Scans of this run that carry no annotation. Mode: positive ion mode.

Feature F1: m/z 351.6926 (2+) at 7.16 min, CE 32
strong (>30%): 86.0965 132.1020
medium (5-30%): 84.0442 312.1302 198.0879 101.0710 115.0503 245.1874 216.0943 129.0655 87.0548
weak (<5%): 201.0981 458.2042 110.0713 440.1908 197.1303 60.0447 330.1408 202.0833 105.0670 220.8837 240.0970 336.9325 214.1539 423.1580 347.1572 174.0875 216.0060 180.0001 218.8699 84.0813 515.7621 56.9666

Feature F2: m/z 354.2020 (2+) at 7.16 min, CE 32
strong (>30%): 110.0714 336.1901 209.1032 582.3257 147.0780 136.0750 302.7680 162.7476 206.1808
medium (5-30%): 265.4043 119.0855 651.7985 86.0968 583.3427 112.6941

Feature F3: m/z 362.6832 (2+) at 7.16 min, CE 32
strong (>30%): 86.0967 132.1022
medium (5-30%): 283.1374 349.0528 480.1826 115.0498 87.0557 84.0447 452.1959 110.0719 565.2742 369.1508 161.6620 97.9664 98.6349 225.0995 60.0445 157.0983 72.9703 88.8825

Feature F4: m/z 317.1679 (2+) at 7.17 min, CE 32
strong (>30%): 156.0773 110.0722 299.2013 136.0759 319.1378 302.8052 470.2637 487.4394
medium (5-30%): 56.7248 57.7871 73.3468 215.3799 84.0815

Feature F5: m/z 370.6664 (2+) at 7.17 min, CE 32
strong (>30%): 370.6670 314.1228 86.0964 234.5794 257.5810
medium (5-30%): 248.5764 314.6286 291.1223 325.8907 608.7227

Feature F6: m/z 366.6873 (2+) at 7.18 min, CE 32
strong (>30%): 188.0710 159.0929 397.1797 130.0649 334.6816 510.2623 84.0443 86.0963
medium (5-30%): 138.0546 482.2689 205.0982 70.0654 84.0810 112.0864 102.0552 146.0605 187.0845 168.0651 302.8019 125.0222 132.0804 64.6448

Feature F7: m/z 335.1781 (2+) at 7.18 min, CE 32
strong (>30%): 136.0759 156.0771 110.0714 319.1417
medium (5-30%): 317.1667 315.1978 317.6716 470.2652 119.0493 297.1840 301.1315 91.0548 326.1775 137.0793 488.2760 424.2615 299.2036 221.1812 147.0461 302.1242 173.0417 279.1741 382.0638 151.7590 105.9877 199.1148 57.4815 51.2094 170.9877 55.6518 75.8973

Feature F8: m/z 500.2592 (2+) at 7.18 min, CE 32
strong (>30%): 201.1236 591.3292 212.1394 72.0808 760.3824 110.0714 240.1345 86.0965 591.6566 661.3196 113.0710 129.1024
medium (5-30%): 532.2760 84.0807 88.0395 70.0654 761.3818 460.2798 195.1138 229.1169 183.1140 585.3264 114.0551 251.1392 545.6504 594.6595 869.4391 112.0871 585.6584 156.0767 213.1276 241.1293 141.0660 152.0709 84.0446 470.2255

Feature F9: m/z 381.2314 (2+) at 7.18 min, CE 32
strong (>30%): 381.2321
medium (5-30%): 372.2255 110.0714 331.6972 322.6939 411.2479 312.1800 206.1286 313.6881 72.0809 175.1174 274.1830 372.7286 332.2012
weak (<5%): 315.1974 156.5929 363.2190 323.1959 277.1414 70.0652 185.0973 460.2869 235.1207 297.1877 442.2759 314.1859 206.6270 333.6921 157.1028 162.9898 257.1602 294.1681 84.0803 201.1256 424.2601 171.1154

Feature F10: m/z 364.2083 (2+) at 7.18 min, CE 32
strong (>30%): 116.0707 136.0759 133.0608 110.0714 484.3257 88.0395 195.0877 346.6885 244.0935 385.2508 70.0653
medium (5-30%): 239.1493 376.1591 182.0808 426.2757 86.0965 295.1730 355.6907 337.6774 325.6849 165.0548 653.3468 167.0935 178.0621 299.1988 454.2706 444.2788 281.1790 485.3242 227.0681 323.6860 84.0446 112.0876 499.2614 635.3455 317.2162

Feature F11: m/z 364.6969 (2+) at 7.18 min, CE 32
strong (>30%): 136.0760 110.0715 116.0707 133.0610 195.0878 484.3222 88.0395 346.6874 376.1612
medium (5-30%): 182.0816 70.0652 244.0928 337.6843 385.2542 295.1730 426.2747 167.0925 165.0549 355.6930 86.0966 239.1490 299.2021 454.2701 653.3541 444.2836 178.0607 347.1862 281.1810 323.6867 635.3281 227.0654 332.6910 84.0447 485.3286 159.1169 338.1843

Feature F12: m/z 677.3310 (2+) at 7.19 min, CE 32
strong (>30%): 677.3339 110.0714 213.0982
medium (5-30%): 1141.5692 799.0436 798.7052 662.3284 639.8110 159.0926 228.0977 201.1241 1113.5682 129.1026 799.3803 1042.5034
weak (<5%): 195.0886 147.0765 668.8294 798.3800 668.3277 136.0766 183.0764 1142.5577 200.1033 130.0659 183.1145 312.1685 101.0710 226.1196 640.3175 141.0662 173.1292 1014.5095 836.7341 837.0724 138.0658

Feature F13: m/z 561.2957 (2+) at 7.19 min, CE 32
strong (>30%): 86.0967 129.1020 552.2906 84.0445 84.0810 110.0715 136.0757 552.7911 424.2181
medium (5-30%): 261.1564 523.2856 101.0709 636.3669 102.0553 356.1086 147.1126 582.2841 469.1925 227.0679 181.0601 226.1215 130.0500 226.0790 355.1301 554.9619 244.1344 147.0786 120.0816 468.2105 581.2850 156.0765 223.1069 244.0859 130.0856 554.6393 198.0879

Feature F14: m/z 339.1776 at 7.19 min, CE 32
strong (>30%): 339.1804
medium (5-30%): 321.1678
weak (<5%): 303.1579 88.9339 115.8449

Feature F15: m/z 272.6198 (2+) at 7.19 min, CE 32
strong (>30%): 258.9005 272.6216 202.9118 85.0284 230.9078
medium (5-30%): 220.8844 218.8690 156.0770 110.0716 203.8835 240.8891 257.9029 216.8917 389.1627 202.8748 263.6147 67.9352 114.7008 60.6176

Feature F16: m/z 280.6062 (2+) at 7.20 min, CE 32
strong (>30%): 299.0620
medium (5-30%): 221.0188 271.6007 283.0308 262.5959 86.0969 104.1071 272.1007 236.8775 280.6058 208.8814 149.0251 248.9667 263.1691 248.9023 265.0247 150.0256 87.1008
weak (<5%): 266.9229 254.8865 245.1552 224.9311 84.9595 365.8655 129.6803 110.0708 135.9722 129.6572

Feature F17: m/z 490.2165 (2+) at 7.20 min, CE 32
strong (>30%): 110.0713 86.0966 201.1249 84.0445 129.1023
medium (5-30%): 84.0808 156.0780 70.0288 88.0394 136.0766 70.0654 315.1945 577.6456 101.0708 229.1210 462.2649 120.0816 577.3271 72.0811 297.1806 425.6984 460.2830 587.9973 183.1142 102.0543 147.0783 275.7281 367.9219 100.2513 130.0505 115.7370 164.9671 141.1010 166.1524 208.3487

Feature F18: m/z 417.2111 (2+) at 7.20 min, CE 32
strong (>30%): 417.2133 72.0810 129.1031 110.0719
medium (5-30%): 86.0965 491.2446 84.0810 84.0447 603.3335 130.0494 566.8101 203.1039 444.2867 343.2379 315.1913 661.3228 226.8984 101.0162 176.0675 304.1950 261.6413 237.6309 66.5522 140.6886 131.4376 65.6578

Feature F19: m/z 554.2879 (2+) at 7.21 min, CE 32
strong (>30%): 110.0716 129.1022 86.0964 120.0807 136.0754 84.0810 84.0440
medium (5-30%): 544.8019 548.6176 547.9492 101.0708 231.1102 460.2951 545.3072 102.0544 130.0503 226.1149 223.1113 156.0757 548.2988 220.1136 104.3742 128.5768

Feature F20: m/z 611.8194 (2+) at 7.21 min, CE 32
strong (>30%): 119.0816 230.1137 86.0965 129.1023 993.5294 424.2184 245.0770 110.0715 136.0756 195.0762 261.1552 358.1607 523.2876
medium (5-30%): 994.5248 611.8251 636.3689 147.1133 226.1211 101.0712 345.1408 217.0805 212.1021 471.2428 603.3107 244.1384 749.4705 201.1261 878.5034 120.0820 130.0867 202.1218 243.1382 425.2269 209.0943 102.0553 474.1834

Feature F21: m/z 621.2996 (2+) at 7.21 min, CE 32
strong (>30%): 110.0714 86.0965 129.1023
medium (5-30%): 136.0760 213.0977 120.0807 101.0710 201.1235 1029.5035 603.3054 147.0766 583.7915 102.0547 185.1649 585.3042 130.0497 930.4414 584.2901 159.0925 1001.5018
weak (<5%): 173.1287 105.0661 1030.4980 617.3142 195.0852 156.0768 563.8002 93.0443 126.0549 144.0663 618.1176 442.2685 111.0750 216.0965 631.2785 460.2712

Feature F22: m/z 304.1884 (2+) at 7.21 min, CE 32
strong (>30%): 85.0285 156.0772 72.0808
medium (5-30%): 110.0713 286.1792 145.0503 255.1448 281.1851 444.2837 60.0810 462.2942 125.0964 490.2935 272.1818 218.8687 277.1673 251.1395 202.8731 55.0547 299.2008
weak (<5%): 227.1312 472.2833 272.6826 245.1362 103.0386 256.1476 388.2840 318.2095 286.6835 144.1034 130.0670 151.7594

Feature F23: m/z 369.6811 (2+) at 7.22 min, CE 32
strong (>30%): 88.0393 70.0289 110.0721 386.1299
medium (5-30%): 444.2853 623.3322 161.1324 299.2039 253.0934 342.6693 605.3140 351.6840 368.1273 156.0780 105.0709 147.1177 427.2713 172.6429 544.8273

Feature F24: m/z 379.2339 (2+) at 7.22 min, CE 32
strong (>30%): 379.2332 370.2258 110.0711 129.1024
medium (5-30%): 119.8517 301.2146 162.7869 366.7267 275.1260 605.7770 302.7874 163.1256 358.9178 104.4813 72.6595

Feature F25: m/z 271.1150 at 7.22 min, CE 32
strong (>30%): 200.9167 197.0795 256.9062 84.9602 168.8008

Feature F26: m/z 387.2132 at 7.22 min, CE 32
strong (>30%): 286.1488 110.0709 378.2042 273.8615
medium (5-30%): 216.2188 61.0160 115.0871

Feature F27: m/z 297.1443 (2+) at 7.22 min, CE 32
strong (>30%): 299.0617
medium (5-30%): 281.0518 283.0304 265.0184
weak (<5%): 134.0958 73.0466 192.1017 300.0616 266.9992 239.1377 225.0421

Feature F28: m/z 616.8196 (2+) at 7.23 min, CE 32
strong (>30%): 110.0714 86.0967 136.0758 129.1024
medium (5-30%): 599.3091 460.2789 101.0709 102.0546 249.0993 120.0808 185.1660 147.0762 201.1245 156.0770 221.1030 320.1258 529.2065 671.3474 894.4694 677.0327 506.2822 267.1103 235.1468 203.1028 302.8081 442.2726 242.1476 894.9478 553.3093 245.0782 633.6823 130.0497 129.0669 949.9840 122.0702 133.0625

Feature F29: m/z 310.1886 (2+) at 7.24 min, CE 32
strong (>30%): 156.0769 86.0964 269.1605 110.0714 315.1963 292.1783
medium (5-30%): 470.2625 251.1480 297.1838 488.2691 301.1818 333.2055 292.6805 424.2592 166.0599 279.1745 442.2669 471.2648 301.6861
weak (<5%): 316.1988 185.0977 156.0476 223.1563 270.1633 157.0792 201.1278 460.2748 296.9171 283.1738 298.1879 131.0848 231.1394 147.0811 216.0730 489.2716 87.0994

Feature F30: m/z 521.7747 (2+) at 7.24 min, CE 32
strong (>30%): 102.0550 261.1560 360.2244 129.1023 459.2923 471.1719 259.0924 241.0822 84.0444 147.1128 572.3781 342.1277 584.2574
medium (5-30%): 140.0705 86.0964 84.0807 226.1189 244.1301 195.0771 324.1194 213.0872 185.0924 130.0855 130.0496 701.4261 243.1407 167.0814 361.2278 209.0918 110.0719 460.2922 683.3195 503.2658 453.1432 171.1493 472.1783

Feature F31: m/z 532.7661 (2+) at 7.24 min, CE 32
strong (>30%): 532.7661
medium (5-30%): 84.0809 129.1026 102.0548 471.1704 110.0719 147.1120 84.0445 130.0867
weak (<5%): 493.1519 259.0924 86.0965 342.1285 584.2560 140.0710 185.0934 241.0833 364.1100 261.1574 213.0878 283.1385 382.2067 481.2802 226.1202 918.4106 523.7684 776.3695 919.4029 677.3107 209.0945 195.0788 201.1223 151.0850 594.3608 360.2240 324.1202

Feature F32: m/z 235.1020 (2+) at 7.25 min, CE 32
strong (>30%): 86.0968 356.1119 220.9874
medium (5-30%): 259.0965 84.9600 207.0544 215.8450 189.0465 302.7702 185.0978 172.9603 284.0920 81.5465 128.4332 60.2112

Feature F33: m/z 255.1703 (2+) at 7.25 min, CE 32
strong (>30%): 240.9365 84.9596 241.0380 81.0696 227.0614 114.1029 225.0428 223.0634 139.0733 99.0804 227.0167
medium (5-30%): 196.9173 257.0332 240.7876 245.0665 55.7581 62.1995 72.2989

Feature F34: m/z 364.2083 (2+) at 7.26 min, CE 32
strong (>30%): 116.0708 110.0715 484.3211 133.0609 88.0395 195.0884 136.0754 385.2588 70.0653 297.1833
medium (5-30%): 244.0944 315.1982 239.1520 86.0963 84.0443 376.1623 167.0921 122.0715 345.6787 182.0809 256.1795 227.0673 165.0554 370.1890 112.0868 325.6833 499.2737 178.0610 354.6832 485.3296 346.6849 84.0811 72.0807 319.1385 201.1296 331.6800

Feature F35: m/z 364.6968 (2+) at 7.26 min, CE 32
strong (>30%): 116.0708 133.0612 88.0396 484.3246 110.0708 70.0653 244.0938 385.2563 86.0966 84.0442
medium (5-30%): 239.1513 195.0882 325.6863 336.9349 136.0750 297.1849 499.2628 227.0661 226.0833 347.1906 129.0669 72.0810 209.1018 595.3552 112.0874 70.0294 367.2074 209.0589 183.1137 346.6865 485.3268 115.0514 376.1642 315.1968 225.1728 370.1941

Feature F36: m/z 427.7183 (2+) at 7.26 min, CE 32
strong (>30%): 84.0445 391.1922 382.1850 110.0714 391.6935
medium (5-30%): 382.6909 465.1715 102.0549 221.1036 670.3287 392.1954 373.1811 249.0982 299.2021 483.1865 418.2054 383.1868 361.1765 652.3389 332.1353 368.1941 541.3015 378.1411 400.1900 370.1807 419.2151 95.0857 271.2033 501.1786 195.0755 136.0749 400.7086 130.0490 354.1476 230.5763 91.5782

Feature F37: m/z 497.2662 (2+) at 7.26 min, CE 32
strong (>30%): 245.0770 217.0822 86.0965 129.1025 136.0758 181.0612 261.1553 523.2880 424.2193 636.3720
medium (5-30%): 358.1605 749.4542 84.0809 199.0719 227.1752 147.1131 199.1806 84.0445 88.0394 102.0551 226.1194 244.1292 72.0810 185.1650 637.3754 130.0867 209.0926 110.0721 235.1457 213.1602 246.0809 201.1242 750.4661 278.1134 157.0615 471.2475

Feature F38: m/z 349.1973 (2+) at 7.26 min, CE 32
strong (>30%): 86.0965 120.0656 110.0715 465.2465 253.0941
medium (5-30%): 74.0599 102.0550 366.1783 207.0878 72.0807 235.0835 340.1909 69.0702 437.2482 466.2430 578.3278 56.0500 201.1238 156.0773 229.1210 320.1727
weak (<5%): 155.0934 264.1692

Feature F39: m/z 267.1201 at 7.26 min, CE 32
strong (>30%): 267.1205
weak (<5%): 209.0786 107.0111 64.0668

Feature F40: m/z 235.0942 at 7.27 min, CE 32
strong (>30%): 235.0924
medium (5-30%): 86.0963 188.9601 84.9595 189.0433 172.9549 207.0539 220.9882 130.9807 141.8557 147.1206

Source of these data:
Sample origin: Homo sapiens
MS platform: Thermo Q Exactive HF-X Orbitrap
Study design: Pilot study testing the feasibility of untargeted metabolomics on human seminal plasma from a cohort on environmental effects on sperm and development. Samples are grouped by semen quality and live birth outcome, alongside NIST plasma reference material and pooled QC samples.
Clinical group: normal semen quality
Material: seminal plasma
Birth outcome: Live birth
Run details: seminal quality: NSQ; chromatography: Reversed phase; Acquity UPLC HSS T3 C18 (100 x 2.1mm, 1.8um)
Title: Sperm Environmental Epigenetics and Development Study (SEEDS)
